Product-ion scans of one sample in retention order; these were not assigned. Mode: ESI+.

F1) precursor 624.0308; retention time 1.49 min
624.033, 3 | 622.030, 100 | 558.017, 7 | 540.007, 13 | 477.987, 8 | 475.995, 4 | 455.986, 6 | 433.981, 4 | 415.978, 2 | 413.973, 6 | 411.987, 6 | 393.971, 5 | 373.968, 6 | 354.938, 2 | 351.962, 9 | 349.966, 3 | 331.954, 7 | 311.951, 3 | 292.914, 4 | 269.929, 4 | 267.944, 4 | 168.002, 3

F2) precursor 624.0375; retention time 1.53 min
624.038, 5 | 622.028, 100 | 559.025, 4 | 558.019, 7 | 541.011, 3 | 540.005, 14 | 477.987, 14 | 475.998, 8 | 457.982, 3 | 455.987, 7 | 429.992, 4 | 416.980, 4 | 415.976, 5 | 413.971, 5 | 393.970, 10 | 333.976, 3 | 331.957, 4 | 309.952, 4 | 290.922, 5 | 248.914, 4 | 227.994, 4 | 186.968, 5

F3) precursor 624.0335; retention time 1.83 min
624.041, 8 | 622.029, 100 | 558.015, 5 | 541.006, 4 | 540.003, 14 | 478.991, 3 | 477.992, 5 | 475.996, 5 | 455.997, 3 | 415.971, 4 | 413.979, 6 | 393.969, 5 | 373.963, 3 | 332.948, 3 | 331.961, 2 | 329.956, 3 | 311.943, 4 | 274.930, 4 | 269.933, 4 | 267.943, 3 | 245.945, 3 | 125.990, 4

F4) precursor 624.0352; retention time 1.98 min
622.029, 100 | 559.036, 3 | 558.017, 7 | 540.007, 14 | 477.988, 8 | 475.995, 6 | 415.975, 5 | 413.974, 4 | 395.968, 4 | 393.972, 3 | 391.985, 6 | 373.965, 4 | 352.946, 5 | 351.954, 4 | 349.959, 3 | 332.944, 5 | 331.950, 6 | 269.939, 4 | 268.983, 3 | 250.913, 4 | 247.931, 3

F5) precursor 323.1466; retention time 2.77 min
265.096, 11 | 247.089, 22 | 193.069, 5 | 164.136, 10 | 163.133, 100 | 157.056, 7 | 145.048, 5 | 107.069, 18

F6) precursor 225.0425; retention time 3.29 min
225.042, 100 | 223.060, 9 | 209.010, 47 | 208.032, 9 | 207.030, 22 | 197.054, 6 | 191.999, 7 | 191.002, 20 | 163.110, 10 | 153.090, 8 | 147.120, 5 | 137.094, 9 | 105.072, 5 | 56.977, 8

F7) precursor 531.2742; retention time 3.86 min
531.274, 14 | 411.181, 5 | 397.202, 8 | 307.117, 3 | 264.132, 2 | 263.128, 15 | 261.112, 2 | 243.101, 2 | 235.149, 2 | 217.122, 1 | 177.089, 1 | 157.101, 1 | 145.101, 1 | 135.080, 3 | 133.065, 15 | 121.091, 1 | 120.088, 10 | 119.086, 100 | 117.070, 1 | 111.044, 3 | 107.084, 3 | 104.061, 1

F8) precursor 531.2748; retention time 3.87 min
531.274, 20 | 411.180, 4 | 398.201, 2 | 397.200, 8 | 308.116, 2 | 307.117, 3 | 264.131, 2 | 263.128, 18 | 243.100, 2 | 235.148, 2 | 199.110, 3 | 145.099, 2 | 135.080, 5 | 134.068, 2 | 133.065, 17 | 120.088, 8 | 119.086, 100 | 117.069, 3 | 111.044, 2 | 107.084, 3 | 105.067, 1 | 103.053, 2

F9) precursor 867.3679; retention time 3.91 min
456.163, 3 | 455.166, 8 | 454.170, 30 | 453.167, 100 | 451.185, 3 | 438.205, 3 | 437.195, 10 | 119.084, 4

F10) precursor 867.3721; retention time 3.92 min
456.162, 4 | 455.164, 16 | 454.170, 38 | 453.222, 6 | 453.168, 100 | 453.114, 5 | 438.196, 6 | 437.192, 20

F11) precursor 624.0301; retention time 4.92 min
624.031, 3 | 622.130, 5 | 622.030, 100 | 621.396, 3 | 558.005, 4 | 540.005, 11 | 477.987, 4 | 475.992, 4 | 415.975, 5 | 413.975, 3 | 393.971, 3 | 351.964, 5 | 332.928, 5 | 331.953, 3

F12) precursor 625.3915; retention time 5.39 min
625.389, 100 | 623.035, 6 | 622.029, 32 | 540.008, 7 | 477.991, 3 | 455.990, 5 | 415.974, 3 | 334.954, 3 | 259.109, 5

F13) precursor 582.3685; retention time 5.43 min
582.367, 100 | 327.262, 9

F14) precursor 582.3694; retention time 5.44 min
582.368, 100 | 579.414, 4 | 331.169, 5 | 243.117, 5 | 186.087, 4 | 171.063, 7

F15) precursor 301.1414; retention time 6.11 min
301.141, 100 | 299.257, 3 | 299.060, 24 | 284.031, 3 | 283.032, 8 | 282.066, 6 | 281.052, 14 | 267.001, 5 | 225.039, 5 | 180.990, 4 | 162.973, 3 | 135.077, 6

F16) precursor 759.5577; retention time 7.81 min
759.558, 100 | 758.397, 5

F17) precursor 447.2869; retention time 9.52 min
447.285, 100 | 196.119, 8

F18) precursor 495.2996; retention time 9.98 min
495.299, 100 | 415.271, 5 | 414.269, 15 | 413.267, 6 | 201.122, 4 | 195.097, 2 | 183.100, 2 | 125.100, 2

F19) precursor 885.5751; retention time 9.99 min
885.584, 5 | 610.277, 1 | 609.269, 3 | 608.259, 1 | 592.262, 1 | 591.254, 2 | 559.234, 2 | 549.247, 1 | 536.320, 1 | 499.278, 1 | 498.359, 1 | 497.362, 9 | 497.308, 8 | 496.304, 40 | 495.300, 100 | 455.293, 1 | 431.281, 1 | 414.268, 8 | 413.267, 30 | 301.142, 4 | 295.237, 2 | 175.136, 1

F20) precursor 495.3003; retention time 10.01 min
495.299, 100 | 416.268, 3 | 415.275, 3 | 414.268, 13 | 413.270, 9 | 355.262, 5 | 354.314, 4 | 297.217, 4 | 249.143, 3 | 209.157, 3 | 195.099, 4 | 165.086, 7

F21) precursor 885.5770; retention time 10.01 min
885.570, 9 | 610.271, 6 | 609.268, 9 | 608.266, 3 | 591.258, 6 | 549.247, 4 | 531.228, 3 | 513.302, 3 | 498.359, 6 | 497.356, 20 | 497.306, 8 | 496.303, 28 | 495.397, 3 | 495.299, 100 | 492.365, 3 | 476.561, 3 | 415.267, 4 | 414.268, 15 | 413.266, 27 | 301.137, 6 | 195.093, 5 | 151.078, 3

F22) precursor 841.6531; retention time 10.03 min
838.481, 4 | 453.385, 9 | 452.377, 20 | 451.374, 46 | 414.272, 30 | 413.265, 100 | 302.141, 6 | 301.141, 14 | 219.160, 4 | 189.014, 7 | 179.110, 4 | 161.115, 5 | 147.106, 3 | 115.077, 5

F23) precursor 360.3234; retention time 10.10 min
360.324, 100 | 181.087, 5

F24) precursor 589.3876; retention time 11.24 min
589.389, 15 | 531.357, 4 | 529.380, 4 | 475.283, 8 | 474.278, 37 | 430.229, 4 | 407.220, 8 | 391.215, 4 | 390.210, 27 | 390.043, 4 | 389.210, 100 | 195.102, 4 | 167.104, 10 | 151.070, 18

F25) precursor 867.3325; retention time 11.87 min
853.588, 11 | 795.533, 20 | 723.489, 12 | 679.445, 13 | 647.438, 21 | 607.407, 18 | 594.275, 15 | 593.275, 100 | 592.262, 19 | 563.372, 17 | 533.255, 42 | 489.337, 16 | 357.221, 11 | 277.852, 18 | 233.176, 16 | 157.103, 21 | 97.062, 19

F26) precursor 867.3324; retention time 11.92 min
865.119, 16 | 665.439, 25 | 651.443, 16 | 593.273, 100 | 592.267, 47 | 533.257, 44 | 424.264, 15 | 291.213, 23 | 191.135, 15 | 173.117, 22 | 172.108, 21

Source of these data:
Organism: Cyanobacteria
Mass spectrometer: maXis
Study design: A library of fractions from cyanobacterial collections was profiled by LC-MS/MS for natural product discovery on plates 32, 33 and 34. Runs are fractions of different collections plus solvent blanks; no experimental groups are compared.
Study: Cyanobacteria Plate 32 33 34
Repository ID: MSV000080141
